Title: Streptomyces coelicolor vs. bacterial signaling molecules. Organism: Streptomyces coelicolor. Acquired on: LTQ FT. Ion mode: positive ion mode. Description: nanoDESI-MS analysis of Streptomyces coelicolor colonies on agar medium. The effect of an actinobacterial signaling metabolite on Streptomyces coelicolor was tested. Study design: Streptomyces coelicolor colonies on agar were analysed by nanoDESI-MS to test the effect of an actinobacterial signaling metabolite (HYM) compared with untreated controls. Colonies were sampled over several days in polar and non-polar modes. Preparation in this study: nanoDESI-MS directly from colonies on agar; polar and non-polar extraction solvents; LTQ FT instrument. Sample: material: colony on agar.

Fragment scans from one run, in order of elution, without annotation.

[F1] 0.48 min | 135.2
72.8 [371]
88.8 [1000]
107.0 [61]
116.9 [628]

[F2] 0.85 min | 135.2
72.8 [385]
88.9 [1000]
93.8 [42]
106.9 [70]
116.9 [606]

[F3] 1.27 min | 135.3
72.9 [366]
88.8 [1000]
94.0 [55]
106.9 [63]
116.9 [588]

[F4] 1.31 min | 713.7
266.4 [45]
282.5 [44]
319.4 [58]
377.4 [59]
452.1 [54]
513.5 [41]
526.3 [55]
640.7 [52]
647.9 [52]
668.5 [86]
669.1 [93]
694.6 [1000]
695.6 [704]
696.6 [408]

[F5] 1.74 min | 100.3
54.9 [123]
56.9 [49]
70.9 [344]
71.9 [57]
80.9 [876]
81.9 [314]
82.8 [1000]

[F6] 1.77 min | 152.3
93.0 [43]
106.9 [98]
108.1 [42]
108.9 [161]
123.1 [92]
125.0 [53]
132.9 [166]
134.0 [59]
134.9 [1000]

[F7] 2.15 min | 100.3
54.8 [43]
72.0 [179]
72.9 [45]
81.8 [310]
82.9 [1000]

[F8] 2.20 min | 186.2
138.9 [42]
149.1 [51]
151.1 [56]
166.9 [305]
168.0 [105]
168.9 [1000]

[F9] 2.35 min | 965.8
402.4 [66]
414.6 [56]
476.7 [61]
494.5 [107]
513.5 [41]
514.5 [57]
515.7 [68]
534.4 [97]
702.6 [112]
735.1 [70]
793.9 [75]
835.9 [55]
943.8 [72]
945.9 [385]
946.9 [1000]
948.0 [708]
948.9 [427]

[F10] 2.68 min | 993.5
475.2 [972]
541.2 [1000]
542.1 [374]
543.4 [77]
813.4 [332]
814.4 [142]
973.9 [161]
974.6 [109]
975.4 [187]
976.8 [119]

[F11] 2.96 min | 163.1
59.9 [1000]
102.0 [309]
102.8 [973]
103.9 [69]
104.9 [100]
116.0 [69]
121.1 [44]
135.1 [57]
144.0 [447]
145.1 [195]
146.0 [185]

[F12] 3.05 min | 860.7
318.8 [61]
439.5 [42]
454.4 [47]
508.6 [49]
531.5 [44]
742.5 [43]
816.6 [54]
829.5 [55]
841.9 [1000]
842.6 [340]
843.2 [375]

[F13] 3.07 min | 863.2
267.2 [46]
381.3 [108]
433.4 [97]
448.0 [108]
525.5 [255]
543.5 [425]
605.2 [96]
623.0 [46]
661.7 [188]
673.4 [48]
677.7 [102]
717.1 [226]
743.7 [1000]
762.7 [41]
841.5 [47]
843.8 [799]
844.9 [715]
845.6 [117]

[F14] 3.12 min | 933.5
458.7 [79]
466.5 [62]
504.6 [113]
652.8 [66]
873.1 [41]
876.9 [56]
913.9 [1000]
914.8 [605]
915.4 [92]
917.0 [155]

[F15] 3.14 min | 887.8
301.1 [45]
319.0 [274]
517.1 [175]
518.0 [111]
532.9 [90]
739.0 [640]
740.1 [506]
741.2 [77]
816.5 [46]
822.8 [82]
867.9 [317]
868.8 [1000]
869.9 [286]

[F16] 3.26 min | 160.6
59.9 [141]
73.9 [43]
100.9 [205]
113.9 [473]
115.0 [103]
115.9 [137]
118.0 [66]
132.0 [1000]
133.0 [95]
142.1 [62]
143.0 [138]
144.0 [54]

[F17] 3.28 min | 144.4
96.9 [277]
97.9 [1000]
101.0 [174]
101.9 [282]
128.0 [92]

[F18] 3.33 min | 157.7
73.9 [131]
74.9 [70]
98.8 [49]
111.9 [189]
112.9 [519]
113.8 [1000]

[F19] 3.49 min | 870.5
392.3 [82]
501.0 [269]
723.0 [704]
724.1 [99]
751.5 [90]
752.5 [865]
753.5 [1000]
811.5 [65]
851.0 [77]
852.0 [52]
853.0 [66]

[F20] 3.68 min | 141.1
74.1 [676]
75.0 [1000]
76.1 [281]
81.2 [46]
81.8 [48]
82.7 [47]
96.0 [463]
96.7 [589]
114.4 [106]

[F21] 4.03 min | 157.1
71.0 [58]
74.1 [394]
97.0 [137]
112.0 [1000]
112.9 [51]
129.8 [94]

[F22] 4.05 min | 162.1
60.0 [352]
84.0 [526]
101.9 [297]
103.0 [389]
115.0 [355]
130.0 [87]
131.0 [118]
133.0 [520]
135.0 [87]
143.1 [1000]
144.0 [704]
145.0 [187]

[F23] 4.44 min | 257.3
139.9 [1000]
140.5 [364]
213.0 [109]

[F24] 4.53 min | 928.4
474.3 [47]
484.9 [53]
512.1 [66]
513.0 [127]
583.9 [47]
587.0 [109]
591.5 [54]
710.1 [50]
721.9 [54]
742.5 [54]
743.0 [164]
744.1 [609]
747.0 [228]
800.0 [110]
810.6 [638]
854.0 [51]
867.2 [64]
882.0 [112]
909.0 [898]
910.1 [1000]
910.7 [59]
911.2 [118]

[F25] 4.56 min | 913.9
392.5 [118]
407.3 [55]
445.4 [53]
453.3 [50]
728.0 [219]
743.9 [96]
795.4 [181]
839.1 [93]
894.1 [303]
894.8 [1000]
895.6 [439]
896.2 [171]
896.9 [155]

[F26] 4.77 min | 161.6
59.9 [194]
84.0 [429]
102.9 [69]
115.0 [213]
130.1 [156]
133.0 [487]
135.1 [77]
143.0 [1000]
143.9 [563]

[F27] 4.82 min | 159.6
74.9 [125]
98.9 [55]
99.9 [51]
112.9 [271]
113.9 [274]
115.0 [1000]
118.0 [41]
132.0 [320]
132.9 [48]

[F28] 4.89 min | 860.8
319.0 [186]
392.3 [270]
408.5 [57]
451.1 [52]
517.7 [52]
541.4 [54]
565.8 [57]
589.6 [110]
734.4 [55]
743.7 [1000]
813.5 [63]
816.3 [52]
828.6 [54]
837.9 [179]
841.8 [869]
850.5 [59]

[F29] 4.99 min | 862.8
392.4 [53]
394.3 [96]
743.5 [175]
744.5 [1000]
745.6 [366]

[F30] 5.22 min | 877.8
392.4 [91]
394.4 [106]
424.2 [111]
759.4 [1000]
760.5 [163]
847.1 [49]
858.8 [333]
860.0 [384]
861.0 [123]

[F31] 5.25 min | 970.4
299.5 [43]
394.5 [128]
451.1 [73]
471.4 [48]
475.5 [58]
480.5 [90]
489.6 [76]
492.5 [98]
513.6 [90]
524.6 [82]
628.5 [81]
773.0 [85]
781.2 [107]
783.4 [73]
839.8 [41]
852.1 [196]
853.9 [242]
860.5 [43]
878.5 [94]
900.0 [81]
950.9 [1000]
951.9 [708]
952.6 [274]
953.1 [247]
954.1 [84]
955.4 [44]

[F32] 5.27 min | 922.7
437.4 [144]
510.0 [1000]
529.0 [106]
581.1 [308]
699.1 [185]
700.1 [118]
701.0 [142]
701.8 [314]
720.0 [98]
723.1 [93]
736.0 [116]
736.9 [102]
756.9 [138]
761.3 [605]
775.9 [123]
776.9 [983]
791.6 [220]
794.0 [310]
803.2 [642]
804.1 [423]
805.1 [750]
806.2 [250]
833.1 [347]
838.0 [129]
848.4 [178]
849.1 [217]
850.0 [285]
862.0 [192]
863.0 [116]
877.1 [282]
879.4 [130]
903.0 [545]
903.7 [436]
904.3 [432]
905.3 [387]
906.0 [259]

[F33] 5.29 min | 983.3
569.1 [204]
575.4 [128]
637.1 [141]
639.2 [107]
641.3 [713]
762.0 [234]
777.1 [178]
798.1 [246]
799.1 [113]
802.9 [109]
817.8 [173]
835.1 [217]
835.9 [387]
851.2 [157]
854.0 [198]
862.0 [171]
863.0 [144]
864.0 [163]
864.9 [1000]
866.0 [427]
892.2 [224]
895.0 [164]
908.8 [779]
909.5 [154]
917.4 [123]
922.9 [106]
936.1 [204]
937.1 [123]
938.1 [152]
946.0 [944]
947.1 [450]
963.4 [117]
964.0 [527]
964.6 [112]
965.1 [403]
966.0 [304]

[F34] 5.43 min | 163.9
104.9 [73]
121.0 [1000]
135.0 [52]
137.0 [66]
145.0 [137]
145.9 [207]

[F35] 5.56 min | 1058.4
394.4 [1000]
861.3 [50]
873.5 [288]
882.1 [41]
892.0 [102]
940.0 [462]
940.9 [416]
941.7 [107]

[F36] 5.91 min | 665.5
337.8 [146]
377.1 [69]
408.2 [62]
414.9 [72]
423.2 [134]
441.3 [78]
451.1 [76]
463.2 [131]
465.3 [131]
476.0 [185]
480.2 [151]
493.1 [160]
505.2 [253]
506.2 [84]
507.2 [73]
520.1 [98]
521.3 [86]
523.2 [1000]
524.3 [268]
538.3 [117]
547.6 [84]
549.4 [65]
550.1 [196]
550.6 [65]
565.7 [84]
567.4 [504]
582.4 [78]
590.4 [177]
591.2 [145]
605.3 [553]
606.4 [312]
619.4 [411]
620.4 [130]
647.4 [696]
648.3 [293]
649.1 [73]

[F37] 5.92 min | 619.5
365.1 [330]
377.2 [580]
409.2 [539]
423.3 [83]
449.2 [389]
459.2 [1000]
460.2 [205]
465.1 [94]
475.4 [44]
477.3 [698]
601.4 [813]
602.4 [223]

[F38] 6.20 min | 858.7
392.4 [370]
393.3 [114]
394.4 [257]
395.4 [117]
739.5 [110]
740.4 [715]
741.5 [1000]

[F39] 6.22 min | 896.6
285.0 [44]
460.4 [108]
462.6 [46]
565.0 [322]
571.2 [49]
670.1 [63]
672.9 [127]
694.0 [65]
699.5 [61]
712.1 [108]
713.1 [46]
728.1 [266]
728.9 [117]
749.0 [49]
750.0 [340]
768.1 [166]
780.0 [436]
822.2 [104]
835.1 [49]
876.8 [210]
878.1 [463]
878.8 [1000]

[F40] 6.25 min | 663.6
318.9 [83]
321.1 [53]
380.1 [55]
423.1 [131]
437.2 [68]
441.0 [1000]
442.1 [174]
455.0 [54]
465.1 [40]
475.0 [199]
476.3 [62]
480.2 [42]
483.2 [152]
486.1 [49]
493.2 [71]
523.2 [201]
531.1 [42]
538.3 [50]
545.2 [193]
546.2 [136]
549.4 [57]
550.4 [52]
567.3 [51]
590.3 [76]
603.2 [50]
605.4 [214]
619.3 [170]
645.0 [208]
646.1 [85]
647.4 [221]
